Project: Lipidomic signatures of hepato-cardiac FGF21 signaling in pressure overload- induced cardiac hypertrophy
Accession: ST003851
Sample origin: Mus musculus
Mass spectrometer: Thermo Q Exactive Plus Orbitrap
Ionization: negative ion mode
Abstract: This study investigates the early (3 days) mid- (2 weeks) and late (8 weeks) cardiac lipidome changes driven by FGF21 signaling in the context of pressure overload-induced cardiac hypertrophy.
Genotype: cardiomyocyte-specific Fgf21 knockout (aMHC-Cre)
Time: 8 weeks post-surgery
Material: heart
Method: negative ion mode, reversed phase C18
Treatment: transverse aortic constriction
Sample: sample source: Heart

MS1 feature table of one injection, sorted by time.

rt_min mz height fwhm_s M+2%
4.34 761.5457 7.2e4 6 -
4.36 652.4565 1.9e5 7 -
4.36 176.8582 8.2e4 6 -
4.41 178.8577 1.4e5 8 -
4.41 300.8656 6.5e4 18 -
4.41 423.0085 6.0e4 11 -
4.43 798.5297 3.7e5 8 -
4.43 933.4227 8.4e4 5 -
4.43 762.5090 6.1e4 13 -
4.43 245.0040 6.0e4 26 -
4.44 860.5456 7.1e4 8 -
4.44 884.4180 6.3e4 5 -
4.45 376.8361 9.1e4 56 -
4.45 293.1796 6.0e4 22 -
4.48 898.5616 2.3e5 5 19
4.48 513.0190 5.7e4 10 -
4.50 719.5352 3.8e5 6 11
4.52 834.5303 7.8e4 8 -
4.53 332.8559 2.4e5 125 -
4.53 178.8576 1.4e5 5 -
4.55 409.3117 1.1e5 4 -
4.56 795.5190 1.7e5 6 -
4.56 874.5617 1.4e5 7 -
4.57 745.5039 7.8e4 6 -
4.59 743.4878 1.3e5 7 -
4.60 178.8576 1.3e5 4 -
4.61 226.9086 1.0e5 147 -
4.63 856.5505 1.1e5 5 -
4.63 821.5350 9.6e4 7 -
4.64 178.8577 1.2e5 6 -
4.64 176.8582 7.1e4 29 -
4.65 212.9972 6.6e4 20 -
4.66 215.8453 6.5e4 42 -
4.66 435.0274 6.0e4 14 -
4.68 907.5352 2.3e5 6 -
4.70 772.4942 1.3e5 7 -
4.70 804.4983 7.2e4 6 -
4.70 433.0118 6.9e4 70 -
4.72 212.9101 1.2e5 93 -
4.72 749.5457 9.0e4 6 -
4.72 359.8460 8.1e4 17 -
4.73 810.5089 3.1e5 6 21
4.74 806.4984 1.5e5 9 -
4.74 778.5035 6.4e4 4 -
4.76 860.5462 1.2e5 6 -
4.76 178.8576 1.1e5 3 -
4.76 293.1792 6.7e4 8 -
4.78 786.5093 1.1e5 6 -
4.80 908.5823 1.2e5 7 -
4.81 788.5237 7.8e4 9 -
4.81 997.4758 5.8e4 9 -
4.82 734.4775 3.2e5 5 -
4.85 243.9529 7.1e4 24 -
4.85 293.1775 6.9e4 13 -
4.86 798.5297 2.7e5 6 -
4.86 832.5144 2.3e5 7 -
4.86 178.8577 1.4e5 3 -
4.86 228.9052 8.9e4 9 -
4.88 839.6193 1.3e5 8 -
4.88 373.0109 8.7e4 46 -
4.89 812.5452 9.1e4 7 -
4.89 194.9877 6.0e4 43 -
4.90 793.5028 3.9e5 7 -
4.90 158.0810 3.9e5 27 -
4.90 342.8553 1.3e5 6 -
4.90 565.0487 6.4e4 38 -
4.91 736.4930 3.2e5 6 -
4.91 828.5189 2.3e5 7 -
4.91 1022.4918 2.3e5 11 -
4.91 401.0420 9.8e4 12 -
4.91 212.9971 8.7e4 8 -
4.91 245.0037 6.9e4 10 -
4.93 891.5508 3.3e5 10 27
4.93 725.6419 2.0e5 8 -
4.93 473.2826 1.8e5 11 -
4.93 236.9298 1.4e5 26 -
4.93 850.5614 9.3e4 6 -
4.93 154.9912 8.6e4 18 -
4.93 405.0171 7.8e4 54 -
4.93 397.0309 7.4e4 24 -
4.93 451.0392 7.3e4 23 -
4.93 177.8878 6.1e4 22 -
4.93 637.0500 5.9e4 7 -
4.93 391.0031 5.9e4 9 -
4.93 399.0099 5.8e4 22 -
4.95 1023.4909 3.4e5 12 35
4.95 988.5381 3.2e5 10 23
4.95 864.5323 2.4e5 8 27
4.95 234.9290 1.2e5 10 -
4.95 259.0007 1.1e5 9 -
4.95 235.9304 9.2e4 11 -
4.95 531.0267 8.2e4 9 -
4.95 852.5763 7.3e4 10 -
4.95 183.0063 6.3e4 10 -
4.95 232.9294 6.2e4 53 -
4.95 693.0383 6.0e4 14 -
4.97 158.8848 3.5e5 35 -
4.97 942.5486 1.6e5 11 -
4.97 246.9997 1.1e5 15 -
4.97 387.0269 9.2e4 68 -
4.97 701.5841 8.9e4 7 -
4.97 547.0215 7.8e4 59 -
4.97 501.0363 7.4e4 31 -
4.97 601.0302 7.3e4 12 -
4.97 421.0118 6.1e4 11 -
4.97 541.0306 5.8e4 28 -
4.98 790.5034 2.0e5 6 -
4.98 365.0247 1.1e5 10 -
4.98 497.0244 9.4e4 10 -
4.98 726.6451 9.3e4 10 -
4.98 265.0105 7.5e4 41 -
4.98 289.0116 7.3e4 68 -
4.98 340.8597 6.8e4 7 -
4.98 253.1192 6.7e4 12 -
4.98 317.0231 6.7e4 5 -
4.98 349.0133 6.4e4 30 -
4.98 909.4221 6.4e4 3 -
4.98 326.1836 6.2e4 10 -
4.98 533.0052 5.9e4 14 -
4.98 651.0478 5.9e4 11 -
5.00 339.0084 9.2e4 43 -
5.00 742.6323 8.4e4 37 -
5.00 159.0551 8.3e4 14 -
5.00 429.0369 7.6e4 6 -
5.00 230.9880 7.6e4 18 -
5.00 543.0462 7.5e4 13 -
5.00 156.0653 7.2e4 77 -
5.00 474.2861 6.9e4 11 -
5.00 417.0173 6.6e4 54 -
5.00 495.0285 6.2e4 66 -
5.00 503.0148 5.8e4 5 -
5.00 577.0317 5.8e4 57 -
5.01 762.6006 2.3e5 9 -
5.01 186.9977 1.0e5 22 -
5.01 220.9836 6.4e4 43 -
5.01 487.0205 6.0e4 15 -
5.01 459.0277 5.9e4 23 -
5.02 319.0023 7.0e4 58 -
5.02 315.0076 6.5e4 60 -
5.02 327.1805 6.2e4 50 -
5.03 219.1132 1.1e5 86 -
5.03 341.8576 8.7e4 17 -
5.03 209.0034 7.0e4 21 -
5.03 533.0422 6.8e4 20 -
5.04 172.0967 3.7e5 159 -
5.04 228.9051 8.6e4 14 -
5.04 245.0040 8.6e4 40 -
5.04 307.0023 7.2e4 37 -
5.04 455.0142 7.2e4 37 -
5.05 909.5503 8.7e4 8 -
5.06 341.0041 9.7e4 30 -
5.06 806.5354 8.2e4 12 -
5.06 369.0360 5.8e4 50 -
5.08 860.5907 3.2e5 50 -
5.08 839.6192 1.5e5 50 -
5.08 359.8460 9.8e4 10 -
5.08 182.9183 7.1e4 10 -
5.08 483.0087 6.0e4 76 -
5.09 836.5245 3.5e5 5 -
5.09 226.9086 1.2e5 10 -
5.09 227.9065 1.1e5 8 -
5.09 171.8841 7.5e4 8 -
5.09 240.9111 7.2e4 13 -
5.11 198.9034 2.3e5 9 -
5.11 183.9161 1.3e5 11 -
5.12 201.8581 3.5e5 14 -
5.12 245.8242 2.7e5 14 -
5.12 719.4873 8.7e4 9 -
5.12 259.9009 6.1e4 11 -
5.13 198.8635 1.5e5 13 -
5.13 202.8563 8.0e4 15 -
5.15 258.9007 2.2e5 14 -
5.15 333.8565 2.1e5 15 -
5.15 789.5279 9.1e4 4 -
5.16 242.8232 2.4e5 15 -
5.16 243.9056 1.8e5 10 -
5.16 217.8776 1.4e5 9 -
5.16 274.8959 9.0e4 10 -
5.16 985.4749 7.4e4 3 -
5.16 864.5766 7.0e4 6 -
5.16 389.0061 5.8e4 21 -
5.18 765.5770 1.4e5 6 -
5.19 216.8531 1.3e5 11 -
5.19 895.5356 8.6e4 6 -
5.19 878.5927 7.9e4 6 -
5.19 247.8236 7.6e4 13 -
5.19 808.5139 7.1e4 5 -
5.19 924.5768 6.2e4 5 -
5.19 264.9906 6.0e4 13 -
5.20 336.8562 3.3e5 15 47
5.20 335.8565 1.5e5 15 -
5.20 178.8576 1.3e5 11 -
5.20 832.5504 1.1e5 9 -
5.20 777.4725 9.0e4 5 -
5.20 1271.7485 8.1e4 5 -
5.20 243.9528 5.9e4 13 -
5.21 769.5031 3.4e5 7 -
5.21 248.8256 2.7e5 15 -
5.21 176.8579 8.2e4 13 -
5.21 308.9980 6.2e4 85 -
5.22 330.8575 2.2e5 13 -
5.22 207.8776 1.3e5 17 -
5.22 791.5059 7.0e4 5 -
5.22 230.9877 6.7e4 3 -
5.22 363.0092 6.1e4 8 -
5.22 203.8773 5.7e4 16 -
5.24 210.8475 1.2e5 4 -
5.24 301.0116 7.4e4 41 -
5.24 209.8797 6.8e4 6 -
5.25 177.8588 3.7e5 7 -
5.25 178.8577 3.7e5 5 -
5.25 174.8597 2.9e5 7 -
5.25 182.8605 2.2e5 7 -
5.25 934.4396 2.1e5 8 -
5.25 179.8590 1.7e5 7 -
5.25 209.8490 1.6e5 7 -
5.25 182.8555 1.6e5 6 -
5.25 176.8582 1.6e5 5 -
5.25 764.5237 1.3e5 7 -
5.25 208.8483 1.1e5 7 -
5.25 180.8548 1.0e5 5 -
5.25 214.8506 1.0e5 7 -
5.25 808.5505 9.9e4 15 -
5.25 184.8576 9.4e4 7 -
5.25 204.8781 9.1e4 17 -
5.25 401.0060 9.1e4 20 -
5.25 214.8457 9.0e4 7 -
5.25 150.8882 8.7e4 10 -
5.25 431.0159 8.3e4 19 -
5.25 701.5845 7.8e4 18 -
5.25 403.0214 7.1e4 26 -
5.25 465.0179 6.9e4 92 -
5.25 309.1745 6.8e4 19 -
5.25 407.0152 6.1e4 7 -
5.25 206.8783 6.0e4 11 -
5.25 661.0312 5.8e4 10 -
5.26 962.3892 2.9e5 5 -
5.26 212.8486 2.6e5 7 -
5.26 961.3893 2.5e5 5 -
5.26 958.3901 2.2e5 5 54
5.26 210.8478 1.9e5 4 -
5.26 725.6418 1.7e5 12 -
5.26 206.8499 1.6e5 7 -
5.26 854.4956 1.5e5 9 -
5.26 790.5029 1.3e5 9 -
5.26 211.8492 9.8e4 7 -
5.26 205.8769 8.9e4 24 -
5.26 257.0050 8.7e4 29 -
5.26 371.0151 7.8e4 21 -
5.26 691.0417 7.4e4 7 -
5.26 206.9878 6.9e4 33 -
5.26 731.6219 6.9e4 7 -
5.26 625.0498 6.6e4 20 -
5.26 201.8790 6.6e4 27 -
5.26 181.8561 6.5e4 7 -
5.26 255.0061 6.4e4 23 -
5.26 903.4307 6.3e4 5 -
5.26 527.0345 6.1e4 32 -
5.28 473.2826 2.0e5 10 -
5.28 529.0305 9.6e4 33 -
5.28 212.9972 8.9e4 31 -
5.28 561.0369 7.2e4 56 -
5.28 295.0012 6.8e4 39 -
5.28 180.9907 6.5e4 6 -
5.28 525.0556 6.0e4 12 -
5.28 317.0068 5.8e4 9 -
5.28 224.9978 5.8e4 67 -
5.30 883.5347 3.5e5 6 19
5.30 279.1715 1.1e5 10 -
5.30 519.0268 9.3e4 7 -
5.30 179.8559 8.9e4 10 -
5.30 511.0398 8.2e4 40 -
5.30 222.9994 8.2e4 19 -
5.30 545.0252 7.7e4 18 -
5.30 284.9968 7.7e4 39 -
5.30 321.0179 7.3e4 15 -
5.30 349.0132 6.9e4 14 -
5.30 279.0062 6.7e4 51 -
5.30 413.0258 6.6e4 32 -
5.30 334.9970 6.6e4 6 -
5.30 765.5271 6.5e4 12 -
5.30 539.0346 6.4e4 11 -
5.30 381.0195 6.4e4 17 -
5.30 242.9872 5.9e4 7 -
5.30 313.1649 5.9e4 46 -
5.31 795.5188 1.5e5 7 -
5.31 867.5510 9.7e4 8 -
5.31 841.5360 6.6e4 6 -
5.31 395.0151 6.4e4 23 -
5.31 583.0398 6.2e4 32 -
5.31 481.0128 5.9e4 37 -
5.31 513.0357 5.8e4 12 -
5.32 423.0080 6.5e4 74 -
5.32 176.0705 6.0e4 41 -
5.33 172.0967 3.7e5 37 -
5.33 844.5958 2.4e5 40 -
5.33 999.4908 1.1e5 8 -
5.33 964.5379 1.0e5 8 -
5.33 377.0243 6.9e4 6 -
5.35 744.4981 1.3e5 7 -
5.35 355.0201 1.2e5 54 -
5.35 746.6142 1.1e5 14 -
5.35 639.0286 6.0e4 10 -
5.36 219.8779 1.7e5 15 -
5.36 221.1289 1.3e5 62 -
5.36 543.0465 6.2e4 40 -
5.38 859.5352 1.9e5 7 -
5.38 226.9086 7.6e4 27 -
5.38 686.4769 6.2e4 4 -
5.40 778.5694 1.3e5 6 -
5.40 834.5666 1.2e5 16 -
5.40 180.9883 9.2e4 148 -
5.40 304.8659 7.1e4 7 -
5.42 248.8256 2.2e5 10 -
5.42 198.9034 1.7e5 5 -
5.42 815.5621 9.1e4 44 -
5.42 161.9123 8.7e4 6 -
5.42 230.9878 6.6e4 9 -
5.42 240.9111 6.2e4 9 -
5.42 197.8557 6.0e4 6 -
5.42 657.0568 5.9e4 12 -
5.43 201.8581 3.7e5 7 -
5.43 258.9007 2.8e5 8 -
5.43 334.8555 2.4e5 10 -
5.43 333.8566 1.9e5 11 -
5.43 330.8575 1.8e5 7 -
5.43 338.8580 1.8e5 6 -
5.43 198.8635 1.7e5 7 -
5.43 243.9057 1.6e5 9 -
5.43 216.8531 1.5e5 8 -
5.43 776.5240 1.4e5 6 -
5.43 332.8558 1.3e5 7 -
5.43 217.8776 1.2e5 6 -
5.43 212.9101 1.2e5 30 -
5.43 892.5470 8.8e4 3 -
5.43 202.8563 8.4e4 6 -
5.43 247.8921 8.3e4 7 -
5.43 150.8882 7.7e4 25 -
5.43 274.8960 7.4e4 6 -
5.43 171.8841 7.2e4 5 -
5.43 848.4269 7.1e4 6 -
5.45 445.0317 6.3e4 7 -
5.45 784.5141 5.8e4 10 -
5.46 845.4286 1.9e5 7 -
5.46 840.6223 8.6e4 60 -
5.46 224.9950 6.3e4 34 -
5.46 389.0060 6.0e4 30 -
5.47 790.5399 3.0e5 7 -
5.50 597.0551 5.9e4 22 -
5.51 843.5515 2.2e5 8 -
5.51 885.5504 1.2e5 8 -
5.51 894.5486 1.1e5 9 -
5.51 817.5365 9.6e4 8 -
5.51 218.1292 6.6e4 54 -
5.51 251.1400 6.3e4 41 -
5.53 766.5409 1.7e5 9 -
5.53 747.6097 8.3e4 8 -
5.53 401.0424 5.8e4 15 -
5.54 975.4912 1.9e5 8 -
5.54 940.5380 1.7e5 8 33
5.54 186.1125 1.6e5 43 -
5.54 974.4919 1.1e5 8 -
5.54 342.8555 9.5e4 21 -
5.54 485.0240 6.6e4 26 -
5.55 796.5144 1.5e5 7 -
5.55 816.5332 1.1e5 8 -
5.55 236.9952 7.8e4 44 -
5.56 712.4929 3.5e5 7 -
5.56 164.9956 6.2e4 79 -
5.57 326.1880 2.2e5 82 -
5.57 720.4982 8.9e4 5 -
5.57 808.5146 8.4e4 10 -
5.59 823.6248 6.2e4 30 -
5.61 166.0861 8.1e4 52 -
5.61 897.5505 7.6e4 6 -
5.61 182.9183 6.7e4 17 -
5.62 832.5506 1.2e5 9 -
5.62 240.9111 7.0e4 13 -
5.62 210.8479 6.0e4 14 -
5.64 218.9879 1.1e5 105 -
5.64 359.8460 8.5e4 26 -
5.64 862.4338 6.7e4 6 -
5.65 248.8256 2.8e5 13 -
5.65 338.8579 1.8e5 12 -
5.65 183.9161 1.6e5 14 -
5.65 200.8503 1.3e5 12 -
5.65 202.8563 1.2e5 11 -
5.65 911.4381 1.0e5 7 -
5.65 182.8555 7.4e4 12 -
5.67 776.5205 2.5e5 11 -
5.67 212.9972 8.4e4 14 -
5.67 301.8662 6.5e4 12 -
5.67 527.0147 5.8e4 5 -
5.68 330.8575 2.6e5 12 -
5.68 333.8566 2.6e5 13 -
5.68 335.8566 1.5e5 11 -
5.68 332.8559 1.5e5 11 -
5.68 197.8557 8.7e4 8 -
5.68 304.8660 8.2e4 13 -
5.68 205.8769 7.9e4 13 -
